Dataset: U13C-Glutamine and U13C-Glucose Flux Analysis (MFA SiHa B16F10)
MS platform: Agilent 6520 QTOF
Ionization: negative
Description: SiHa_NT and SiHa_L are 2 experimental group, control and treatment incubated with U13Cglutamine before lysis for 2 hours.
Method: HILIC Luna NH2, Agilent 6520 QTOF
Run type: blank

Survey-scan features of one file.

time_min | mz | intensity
10.51 | 120.038 | 1.9e3
10.58 | 326.031 | 2.3e3
10.59 | 417.073 | 6.3e3
10.86 | 249.031 | 2.6e3
10.98 | 249.035 | 2.8e3
11.04 | 210.929 | 2.2e3
11.17 | 345.091 | 2.0e3
11.27 | 210.927 | 1.9e3
11.49 | 249.033 | 2.7e3
11.62 | 274.052 | 1.9e3
11.67 | 325.024 | 3.0e3
11.84 | 274.050 | 2.0e3
11.87 | 194.939 | 2.4e3
12.21 | 141.017 | 7.7e3
12.21 | 156.947 | 1.9e3
12.24 | 194.939 | 3.0e3
12.36 | 249.034 | 2.6e3
12.39 | 176.982 | 3.8e3
12.49 | 304.062 | 1.8e3
12.54 | 254.959 | 2.2e3
12.54 | 285.096 | 1.9e3
12.69 | 116.962 | 3.7e3
12.79 | 176.045 | 3.4e3
12.84 | 345.091 | 1.8e3
12.91 | 174.956 | 2.9e3
12.94 | 441.132 | 1.9e3
13.04 | 249.032 | 2.0e3
13.14 | 156.948 | 2.6e3
13.42 | 288.909 | 2.6e3
13.47 | 325.021 | 2.6e3
13.66 | 234.922 | 2.4e3
13.86 | 210.929 | 2.0e3
13.99 | 210.931 | 2.3e3
14.06 | 306.075 | 2.1e3
14.59 | 234.922 | 2.8e3
14.62 | 447.275 | 1.8e3
14.69 | 210.930 | 2.5e3
14.81 | 258.921 | 2.4e3
14.81 | 447.272 | 1.8e3
14.82 | 286.911 | 7.3e3
14.97 | 288.909 | 3.9e3
15.02 | 233.924 | 3.5e3
15.09 | 980.017 | 1.8e5
15.09 | 119.036 | 3.3e4
15.09 | 805.985 | 2.2e4
15.09 | 955.971 | 1.6e4
15.09 | 966.000 | 9.0e3
15.09 | 1040.039 | 8.4e3
15.09 | 999.922 | 4.1e3
15.09 | 983.000 | 3.8e3
15.09 | 705.992 | 3.1e3
15.09 | 880.023 | 2.4e3
15.11 | 364.889 | 2.2e3
15.16 | 232.924 | 1.8e4
15.32 | 265.148 | 6.7e3
15.32 | 272.089 | 2.3e3
15.34 | 156.948 | 1.8e3
15.42 | 306.076 | 4.4e4
15.44 | 311.093 | 2.1e3
15.46 | 208.934 | 6.0e3
15.47 | 210.930 | 2.7e3
15.47 | 309.089 | 1.8e3
15.51 | 309.094 | 2.4e3
15.82 | 194.936 | 2.0e3
15.84 | 432.264 | 1.8e3
15.94 | 174.053 | 1.9e3
16.07 | 398.863 | 2.4e3
16.14 | 133.014 | 4.0e3
16.31 | 194.911 | 4.0e3
16.32 | 264.007 | 2.0e3
16.34 | 436.969 | 3.5e3
16.42 | 348.906 | 2.5e3
16.42 | 198.955 | 2.2e3
16.47 | 366.926 | 5.5e3
16.49 | 340.931 | 2.7e3
16.49 | 444.908 | 2.6e3
16.51 | 288.948 | 1.0e4
16.51 | 340.934 | 2.2e3
16.54 | 287.952 | 2.6e3
16.54 | 88.989 | 1.9e3
16.59 | 150.934 | 1.9e3
16.61 | 338.065 | 2.1e3
16.66 | 165.020 | 2.3e3
16.69 | 121.029 | 2.6e3
16.72 | 456.831 | 2.7e3
16.79 | 601.322 | 1.8e3
16.81 | 318.858 | 2.0e3
16.81 | 238.870 | 1.9e3
16.82 | 112.938 | 2.2e3
16.84 | 240.870 | 2.6e3
16.87 | 263.005 | 1.1e4
16.89 | 234.872 | 2.0e3
16.91 | 237.871 | 2.0e3
16.96 | 292.891 | 9.7e3
16.96 | 611.144 | 2.0e3
17.01 | 474.842 | 9.7e3
17.02 | 473.845 | 2.5e3
17.04 | 396.865 | 1.2e4
17.04 | 337.898 | 3.5e3
17.06 | 395.868 | 3.1e3
17.06 | 476.839 | 2.9e3
17.06 | 293.891 | 2.5e3
17.06 | 535.807 | 2.1e3
17.07 | 335.902 | 3.6e3
17.09 | 310.902 | 4.5e3
17.11 | 534.808 | 4.2e3
17.11 | 412.824 | 2.7e3
17.14 | 475.841 | 3.8e3
17.14 | 456.829 | 3.4e3
17.14 | 370.868 | 3.3e3
17.14 | 414.873 | 3.1e3
17.14 | 398.863 | 2.9e3
17.17 | 294.887 | 2.1e3
17.17 | 518.848 | 1.9e3
17.19 | 234.918 | 3.7e3
17.21 | 312.897 | 2.1e3
17.26 | 312.894 | 2.4e3
17.39 | 350.860 | 1.4e4
17.41 | 194.906 | 2.4e5
17.41 | 273.883 | 1.6e4
17.41 | 178.894 | 3.2e3
17.42 | 196.905 | 1.9e4
17.42 | 197.905 | 2.4e3
17.42 | 174.900 | 2.4e3
17.44 | 176.895 | 3.6e4
17.44 | 216.853 | 5.0e3
17.44 | 114.934 | 2.4e3
17.44 | 118.929 | 2.3e3
17.44 | 134.894 | 2.1e3
17.46 | 294.832 | 5.5e3
17.46 | 351.860 | 4.2e3
17.47 | 116.929 | 4.4e4
17.47 | 376.857 | 2.4e3
17.47 | 295.830 | 1.9e3
17.49 | 274.881 | 1.1e4
17.49 | 117.929 | 5.7e3
17.49 | 310.990 | 2.5e3
17.51 | 159.892 | 6.5e3
17.52 | 272.883 | 7.0e4
17.52 | 177.895 | 6.4e3
17.56 | 195.905 | 3.8e4
17.56 | 192.911 | 1.3e4
17.56 | 270.888 | 4.5e3
17.57 | 428.837 | 3.1e3
17.62 | 275.882 | 2.0e3
17.62 | 197.906 | 1.8e3
17.64 | 447.271 | 1.9e3
17.66 | 310.989 | 1.9e3
17.96 | 234.919 | 2.1e3
18.01 | 116.959 | 4.1e3
18.17 | 195.031 | 5.0e3
18.19 | 191.020 | 8.2e3
18.19 | 270.887 | 2.0e3
18.21 | 475.302 | 1.8e3
18.24 | 999.921 | 2.0e3
18.32 | 270.890 | 1.8e3
18.44 | 447.275 | 2.3e3
18.49 | 536.807 | 2.2e3
18.49 | 270.888 | 1.8e3
18.57 | 174.059 | 2.0e3
18.57 | 210.929 | 1.8e3
18.81 | 234.921 | 3.5e3
18.89 | 306.077 | 6.9e3
18.91 | 286.912 | 3.8e3
18.91 | 288.911 | 1.8e3
18.94 | 233.924 | 3.5e3
18.97 | 413.850 | 1.8e3
19.02 | 433.294 | 3.6e3
19.02 | 436.969 | 2.6e3
19.04 | 416.269 | 2.0e3
19.09 | 263.005 | 9.1e3
19.09 | 312.899 | 2.0e3
19.11 | 208.934 | 3.2e3
19.14 | 415.874 | 2.3e3
19.16 | 232.924 | 2.0e4
19.16 | 395.868 | 6.8e3
19.16 | 156.946 | 3.8e3
19.17 | 173.957 | 6.8e3
19.21 | 449.290 | 2.7e3
19.24 | 264.007 | 1.9e3
19.26 | 155.947 | 4.2e3
19.26 | 214.914 | 1.9e3
19.27 | 154.947 | 3.5e4
19.27 | 136.937 | 9.0e3
19.29 | 352.858 | 6.3e3
19.29 | 335.902 | 6.1e3
19.29 | 500.839 | 2.1e3
19.29 | 210.927 | 1.9e3
19.32 | 294.889 | 3.1e3
19.32 | 195.030 | 2.3e3
19.34 | 172.958 | 5.3e4
19.34 | 310.902 | 6.5e3
19.34 | 577.819 | 1.8e3
19.36 | 174.955 | 5.5e3
19.36 | 338.896 | 4.8e3
19.36 | 293.891 | 3.7e3
19.36 | 430.835 | 3.0e3
19.36 | 318.888 | 2.3e3
19.37 | 337.898 | 7.0e3
19.41 | 396.865 | 2.6e4
